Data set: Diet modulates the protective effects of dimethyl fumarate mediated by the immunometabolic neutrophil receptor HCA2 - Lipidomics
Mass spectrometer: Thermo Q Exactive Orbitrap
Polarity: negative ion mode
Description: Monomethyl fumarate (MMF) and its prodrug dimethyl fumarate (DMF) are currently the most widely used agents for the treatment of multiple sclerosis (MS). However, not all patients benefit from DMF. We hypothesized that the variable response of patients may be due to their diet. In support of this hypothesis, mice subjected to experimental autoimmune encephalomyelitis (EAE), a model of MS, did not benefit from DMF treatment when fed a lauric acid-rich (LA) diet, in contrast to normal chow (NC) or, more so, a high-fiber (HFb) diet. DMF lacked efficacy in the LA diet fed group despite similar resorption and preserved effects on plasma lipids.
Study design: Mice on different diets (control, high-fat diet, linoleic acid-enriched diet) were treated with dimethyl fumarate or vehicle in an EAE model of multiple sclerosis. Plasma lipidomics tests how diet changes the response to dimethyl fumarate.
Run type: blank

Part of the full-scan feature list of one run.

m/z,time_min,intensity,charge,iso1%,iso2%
960.800,31.66,2.0e4,-,-,-
838.081,31.66,1.9e4,-,-,-
374.907,31.66,1.6e4,-,-,-
353.201,31.66,1.5e4,-,-,-
828.850,31.68,2.5e4,-,-,-
1362.178,31.68,2.5e4,-,-,-
1180.729,31.68,2.1e4,-,-,-
1476.722,31.68,2.1e4,-,-,-
1274.762,31.68,1.5e4,-,-,-
1324.119,31.68,1.5e4,-,-,-
971.832,31.71,2.4e4,-,-,-
740.895,31.71,2.3e4,-,-,-
714.929,31.71,2.3e4,-,-,-
1138.784,31.71,2.1e4,-,-,-
1098.806,31.71,1.8e4,-,-,-
701.446,31.71,1.8e4,-,-,-
1040.803,31.71,1.7e4,-,-,-
918.891,31.71,1.7e4,-,-,-
883.649,31.71,1.5e4,-,-,-
639.859,31.71,1.4e4,-,-,-
851.825,31.73,2.7e4,-,-,-
1334.147,31.73,1.9e4,-,-,-
806.526,31.73,1.9e4,-,-,-
500.853,31.73,1.9e4,-,-,-
393.172,31.73,1.9e4,-,-,-
1032.813,31.75,2.5e4,-,-,-
718.445,31.75,2.1e4,-,-,-
1127.901,31.75,2.0e4,-,-,-
507.876,31.75,1.8e4,-,-,-
1055.784,31.77,2.4e4,-,-,-
1206.774,31.77,2.4e4,-,-,-
1042.807,31.77,2.3e4,-,-,-
992.776,31.77,2.2e4,-,-,-
715.118,31.77,1.3e4,-,-,-
1182.723,31.80,2.7e4,-,-,-
855.618,31.80,2.1e4,-,-,-
1112.741,31.80,1.9e4,-,-,-
380.922,31.80,1.9e4,-,-,-
639.340,31.80,1.9e4,-,-,-
521.893,31.80,1.8e4,-,-,-
770.093,31.80,1.7e4,-,-,-
1194.995,31.80,1.6e4,-,-,-
460.331,31.80,1.6e4,-,-,-
895.037,31.80,1.6e4,-,-,-
741.732,31.82,2.1e4,-,-,-
928.680,31.82,2.0e4,-,-,-
564.938,31.82,1.9e4,-,-,-
735.461,31.82,1.8e4,-,-,-
1044.836,31.84,2.1e4,-,-,-
572.853,31.84,2.1e4,-,-,-
701.777,31.84,1.8e4,-,-,-
956.712,31.84,1.5e4,-,-,-
908.860,31.86,2.7e4,-,-,-
1163.806,31.86,2.5e4,-,-,-
1231.786,31.86,2.2e4,-,-,-
1100.802,31.86,2.2e4,-,-,-
379.157,31.86,2.0e4,-,-,-
1215.805,31.86,1.8e4,-,-,-
984.742,31.86,1.7e4,-,-,-
628.891,31.86,1.7e4,-,-,-
1039.820,31.91,2.8e4,-,-,-
1394.718,31.91,2.4e4,-,-,-
1554.738,31.91,2.3e4,-,-,-
767.363,31.91,2.2e4,-,-,-
896.756,31.91,2.1e4,-,-,-
1296.090,31.91,2.0e4,-,-,-
604.919,31.91,2.0e4,-,-,-
718.857,31.91,2.0e4,-,-,-
599.882,31.91,1.9e4,-,-,-
889.830,31.91,1.9e4,-,-,-
1149.790,31.93,2.5e4,-,-,-
808.838,31.93,1.6e4,-,-,-
639.858,31.93,1.5e4,-,-,-
566.902,31.96,2.8e4,-,-,-
1044.753,31.96,2.6e4,-,-,-
856.801,31.96,2.5e4,-,-,-
1418.241,31.96,2.4e4,-,-,-
896.837,31.96,2.4e4,-,-,-
935.800,31.96,2.2e4,-,-,-
740.894,31.96,1.9e4,-,-,-
873.620,31.96,1.9e4,-,-,-
1446.266,31.96,1.8e4,-,-,-
1098.867,31.96,1.6e4,-,-,-
1147.818,31.98,2.3e4,-,-,-
492.916,31.98,2.1e4,-,-,-
812.604,31.98,1.9e4,-,-,-
800.371,31.98,1.3e4,-,-,-
1408.737,32.00,2.6e4,-,-,-
1212.994,32.00,2.1e4,-,-,-
674.727,32.00,2.0e4,-,-,-
720.827,32.00,1.6e4,-,-,-
569.855,32.03,2.5e4,-,-,-
855.618,32.03,2.3e4,-,-,-
1267.054,32.03,2.2e4,-,-,-
1333.145,32.03,2.0e4,-,-,-
672.412,32.03,1.8e4,-,-,-
1241.024,32.03,1.8e4,-,-,-
571.870,32.03,1.7e4,-,-,-
528.816,32.03,1.6e4,-,-,-
589.880,32.05,2.8e4,-,-,-
639.340,32.05,2.2e4,-,-,-
846.586,32.05,1.9e4,-,-,-
1156.929,32.07,2.8e4,-,-,-
916.854,32.07,2.6e4,-,-,-
1472.735,32.07,2.5e4,-,-,-
1138.783,32.07,2.3e4,-,-,-
916.631,32.07,2.1e4,-,-,-
729.513,32.07,2.1e4,-,-,-
1223.026,32.07,2.0e4,-,-,-
582.881,32.07,2.0e4,-,-,-
906.069,32.07,1.4e4,-,-,-
1038.816,32.09,2.3e4,-,-,-
527.872,32.09,2.0e4,-,-,-
1055.788,32.09,1.9e4,-,-,-
966.740,32.09,1.9e4,-,-,-
925.819,32.09,1.9e4,-,-,-
908.861,32.11,2.7e4,-,-,-
1060.763,32.11,2.4e4,-,-,-
806.525,32.11,2.4e4,-,-,-
774.544,32.11,2.2e4,-,-,-
1108.895,32.11,2.1e4,-,-,-
783.106,32.11,2.1e4,-,-,-
480.955,32.11,2.0e4,-,-,-
430.067,32.11,1.4e4,-,-,-
1192.754,32.14,2.4e4,-,-,-
650.777,32.14,1.8e4,-,-,-
1417.238,32.14,1.8e4,-,-,-
1012.771,32.14,1.6e4,-,-,-
1150.799,32.16,2.2e4,-,-,-
924.788,32.16,2.1e4,-,-,-
935.800,32.16,2.1e4,-,-,-
889.830,32.16,1.4e4,-,-,-
628.891,32.18,2.1e4,-,-,-
1966.944,32.18,2.1e4,-,-,-
788.814,32.18,2.0e4,-,-,-
1058.769,32.18,1.8e4,-,-,-
723.434,32.20,2.4e4,-,-,-
566.130,32.20,1.9e4,-,-,-
1039.822,32.20,1.5e4,-,-,-
763.491,32.20,1.3e4,-,-,-
380.885,32.22,2.2e4,-,-,-
756.505,32.22,2.2e4,-,-,-
652.838,32.22,2.0e4,-,-,-
672.861,32.22,2.0e4,-,-,-
465.787,32.22,1.9e4,-,-,-
752.461,32.24,2.6e4,-,-,-
992.776,32.24,2.3e4,-,-,-
669.369,32.24,2.3e4,-,-,-
672.908,32.24,2.2e4,-,-,-
1361.176,32.24,2.2e4,-,-,-
874.617,32.24,2.1e4,-,-,-
828.768,32.24,1.7e4,-,-,-
838.081,32.24,1.7e4,-,-,-
1405.757,32.24,1.5e4,-,-,-
850.904,32.27,2.6e4,-,-,-
633.789,32.27,2.3e4,-,-,-
971.832,32.27,2.0e4,-,-,-
922.797,32.27,2.0e4,-,-,-
650.869,32.27,1.9e4,-,-,-
639.837,32.27,1.8e4,-,-,-
1109.898,32.27,1.7e4,-,-,-
987.799,32.29,2.6e4,-,-,-
1095.818,32.29,2.4e4,-,-,-
330.964,32.29,2.4e4,-,-,-
1286.774,32.29,2.3e4,-,-,-
1071.823,32.29,2.2e4,-,-,-
784.536,32.29,2.1e4,-,-,-
1486.754,32.29,1.9e4,-,-,-
970.884,32.29,1.5e4,-,-,-
571.870,32.29,1.3e4,-,-,-
688.741,32.32,2.3e4,-,-,-
923.823,32.32,2.0e4,-,-,-
808.882,32.32,1.8e4,-,-,-
809.720,32.32,1.4e4,-,-,-
883.649,32.32,1.4e4,-,-,-
1037.827,32.34,2.8e4,-,-,-
1112.740,32.34,2.3e4,-,-,-
983.790,32.34,2.2e4,-,-,-
519.150,32.34,1.7e4,-,-,-
1251.057,32.34,1.7e4,-,-,-
1476.722,32.36,2.1e4,-,-,-
1202.782,32.36,2.0e4,-,-,-
604.919,32.36,2.0e4,-,-,-
526.895,32.36,1.7e4,-,-,-
1268.056,32.39,2.5e4,-,-,-
674.726,32.39,2.4e4,-,-,-
928.680,32.39,2.2e4,-,-,-
599.881,32.39,2.2e4,-,-,-
769.764,32.39,2.2e4,-,-,-
479.803,32.39,2.1e4,-,-,-
691.453,32.39,2.0e4,-,-,-
991.811,32.39,2.0e4,-,-,-
760.780,32.39,1.7e4,-,-,-
393.172,32.41,2.1e4,-,-,-
963.024,32.41,1.7e4,-,-,-
497.813,32.41,1.7e4,-,-,-
751.466,32.41,1.5e4,-,-,-
966.820,32.43,2.1e4,-,-,-
656.717,32.43,1.6e4,-,-,-
1138.784,32.46,2.3e4,-,-,-
